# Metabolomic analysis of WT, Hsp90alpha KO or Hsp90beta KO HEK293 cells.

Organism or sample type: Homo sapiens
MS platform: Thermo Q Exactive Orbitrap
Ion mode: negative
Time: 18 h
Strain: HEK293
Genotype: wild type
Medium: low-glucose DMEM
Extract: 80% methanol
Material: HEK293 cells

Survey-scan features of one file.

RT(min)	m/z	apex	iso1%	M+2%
7.75	89.024	1.5e8	-	-
7.75	112.986	1.8e6	-	-
7.75	92.036	8.6e5	11	-
7.79	201.038	1.4e6	8	-
7.79	204.048	1.1e6	3	-
7.79	75.009	5.6e5	-	-
7.81	92.034	7.1e7	0	1
7.81	89.027	1.4e6	-	-
7.81	179.056	6.2e5	6	-
7.81	182.066	4.4e5	-	-
7.84	116.072	1.4e6	-	-
7.84	171.027	1.1e6	8	-
7.86	89.024	1.7e8	4	2
7.88	103.040	8.4e5	-	-
7.88	146.046	8.2e5	-	-
7.88	87.009	8.1e5	-	-
7.88	116.929	4.5e5	-	-
7.92	89.028	1.1e6	-	-
7.92	117.075	5.9e5	-	-
7.96	90.028	4.5e6	-	-
7.96	138.020	3.8e6	-	-
7.98	87.009	7.6e5	4	-
8.02	116.064	5.4e5	-	-
8.06	116.072	5.3e7	6	-
8.06	198.075	5.5e5	11	-
8.08	121.029	8.9e5	9	-
8.12	196.059	8.3e5	8	6
8.12	272.045	4.3e5	14	-
8.14	114.056	4.2e7	7	5
8.14	92.034	1.6e7	-	-
8.14	112.986	1.9e6	-	-
8.14	217.083	5.4e5	9	-
8.16	151.061	1.9e6	7	6
8.16	156.078	4.5e5	-	-
8.18	138.020	4.0e6	-	-
8.20	210.038	1.5e6	8	-
8.20	286.024	4.3e5	-	-
8.22	117.075	1.0e6	-	-
8.22	121.029	9.2e5	-	-
8.24	130.087	3.2e6	-	-
8.24	213.013	1.0e6	6	-
8.24	280.104	4.9e5	16	10
8.26	115.040	7.9e5	-	-
8.26	101.024	5.1e5	7	-
8.28	424.067	7.9e5	20	-
8.30	128.035	1.2e8	6	1
8.30	279.060	5.6e6	10	2
8.30	257.078	2.2e6	11	2
8.30	430.084	1.0e6	20	4
8.32	112.986	2.0e6	-	-
8.32	355.046	4.8e5	13	-
8.34	119.035	7.2e6	-	-
8.34	151.026	1.1e6	6	-
8.36	128.031	8.6e5	-	-
8.36	116.035	6.0e5	-	-
8.38	115.040	8.3e5	-	-
8.40	138.020	4.1e6	-	-
8.40	297.070	1.2e6	11	3
8.47	112.986	2.0e6	-	-
8.51	289.140	4.9e5	13	-
8.55	146.082	6.3e5	7	-
8.57	220.119	1.7e6	9	-
8.61	308.099	8.6e5	12	-
8.61	187.072	6.1e5	9	-
8.61	331.091	4.4e5	-	-
8.63	138.020	3.8e6	-	-
8.63	222.135	7.9e5	8	-
8.63	341.172	5.2e5	18	-
8.65	87.009	6.4e5	-	-
8.67	101.024	6.4e5	-	-
8.67	215.033	5.4e5	9	31
8.69	383.122	1.8e6	19	3
8.69	326.109	1.1e6	13	-
8.71	180.067	3.1e7	10	1
8.71	262.070	1.5e6	12	-
8.71	179.056	8.7e5	-	-
8.75	146.046	3.3e7	6	2
8.75	231.023	9.8e5	5	-
8.75	349.102	9.3e5	15	5
8.77	315.081	1.4e6	12	5
8.77	116.035	1.1e6	5	-
8.77	121.029	9.1e5	-	-
8.77	74.025	4.3e5	-	-
8.83	228.049	7.1e5	-	-
9.00	217.003	2.1e6	-	-
9.02	157.037	2.2e6	5	1
9.02	201.025	9.3e5	-	-
9.04	230.103	5.6e5	12	-
9.09	187.092	2.2e6	-	-
9.09	217.048	1.8e6	-	-
9.09	223.069	6.2e5	-	-
9.09	219.045	5.8e5	-	-
9.11	141.017	5.1e6	-	-
9.15	181.072	6.1e6	7	1
9.17	157.025	5.3e5	10	8
9.17	244.067	4.4e5	7	-
9.21	383.114	1.9e6	15	8
9.32	89.024	5.9e6	-	-
9.34	164.039	3.2e6	6	5
9.36	246.042	8.0e5	7	5
9.36	181.029	6.4e5	4	4
9.38	116.929	4.4e5	-	-
9.45	89.024	5.6e6	-	-
9.47	221.053	2.9e6	-	-
9.47	223.050	9.3e5	-	-
9.47	248.072	5.4e5	-	-
9.49	350.122	4.7e5	7	-
9.49	118.041	4.3e5	-	-
9.51	88.040	2.9e6	-	-
9.51	212.065	1.4e6	6	-
9.53	101.024	5.8e5	-	-
9.53	149.045	5.0e5	7	-
9.57	316.134	9.9e5	5	-
9.57	310.114	4.3e5	12	-
9.59	283.113	3.5e6	8	1
9.59	316.117	8.9e5	14	-
9.59	310.126	7.3e5	11	-
9.59	387.165	5.2e5	13	-
9.61	130.051	5.1e6	6	1
9.61	316.145	1.7e6	5	-
9.63	392.201	9.7e5	13	-
9.63	155.002	5.0e5	-	-
9.63	112.999	4.7e5	-	-
9.65	261.132	2.1e6	8	-
9.65	121.030	7.8e5	-	-
9.67	130.062	2.2e7	4	1
9.67	119.054	6.5e5	-	-
9.67	89.044	4.5e5	-	-
9.69	135.030	5.5e5	-	-
9.73	131.046	8.0e5	-	-
9.75	127.051	1.5e6	7	-
9.75	91.050	6.9e5	-	-
9.77	92.034	2.2e6	-	-
9.77	155.065	2.1e6	3	-
9.77	249.120	9.9e5	9	-
9.77	87.009	5.8e5	-	-
9.77	118.046	5.1e5	-	-
9.77	138.040	4.5e5	16	9
9.79	74.025	2.8e6	2	-
9.79	112.986	2.1e6	-	-
9.79	271.102	2.0e6	9	-
9.81	118.051	1.5e8	0	1
9.81	138.020	4.2e6	-	-
9.83	154.062	4.0e7	-	-
9.83	304.134	1.7e7	4	2
9.83	88.040	1.4e7	3	1
9.83	135.030	1.1e7	12	-
9.83	298.114	7.1e6	12	2
9.83	119.054	6.6e6	2	-
9.83	139.043	4.6e6	-	-
9.83	72.009	2.1e6	3	-
9.83	340.145	2.0e6	9	1
9.83	303.131	1.0e6	-	-
9.83	334.126	9.3e5	12	-
9.83	307.114	9.0e5	14	-
9.83	309.132	7.1e5	11	-
9.83	331.113	4.8e5	-	-
9.83	155.059	4.4e5	-	-
9.85	185.076	3.0e6	-	-
9.85	259.091	2.4e6	10	-
9.85	92.034	2.2e6	-	-
9.85	295.102	9.3e5	10	-
9.85	111.020	4.5e5	-	-
9.87	89.024	5.4e6	-	-
9.87	91.050	1.5e6	-	-
9.87	179.056	1.3e6	7	-
9.87	200.054	9.0e5	10	-
9.87	245.097	6.9e5	-	-
9.87	101.024	5.7e5	-	-
9.87	167.066	4.5e5	12	-
9.89	287.052	1.3e6	12	5
9.93	249.052	6.0e5	-	-
9.95	294.096	1.2e6	-	-
9.95	288.076	5.4e5	8	-
9.95	248.053	5.3e5	-	-
9.95	251.063	4.3e5	-	-
9.97	245.043	1.6e7	7	2
9.97	138.020	4.1e6	-	-
9.97	130.087	1.9e6	-	-
9.97	161.057	4.7e5	-	-
9.97	239.014	4.5e5	-	-
9.99	255.009	5.8e5	-	-
9.99	101.024	5.2e5	-	-
10.01	108.012	4.1e6	3	5
10.01	87.009	6.2e5	-	-
10.01	450.129	4.7e5	16	-
10.03	320.092	5.1e6	13	4
10.05	271.004	2.1e6	-	-
10.05	445.107	1.7e6	15	8
10.05	155.002	6.1e5	-	-
10.09	466.123	7.5e6	17	2
10.11	401.130	1.8e6	19	3
10.11	341.109	1.4e6	13	-
10.11	411.139	6.1e5	-	-
10.13	216.088	1.9e6	7	-
10.13	499.051	1.7e6	12	21
10.13	624.071	7.4e5	18	23
10.13	193.082	7.1e5	-	-
10.13	172.098	6.9e5	-	-
10.13	749.094	6.6e5	20	28
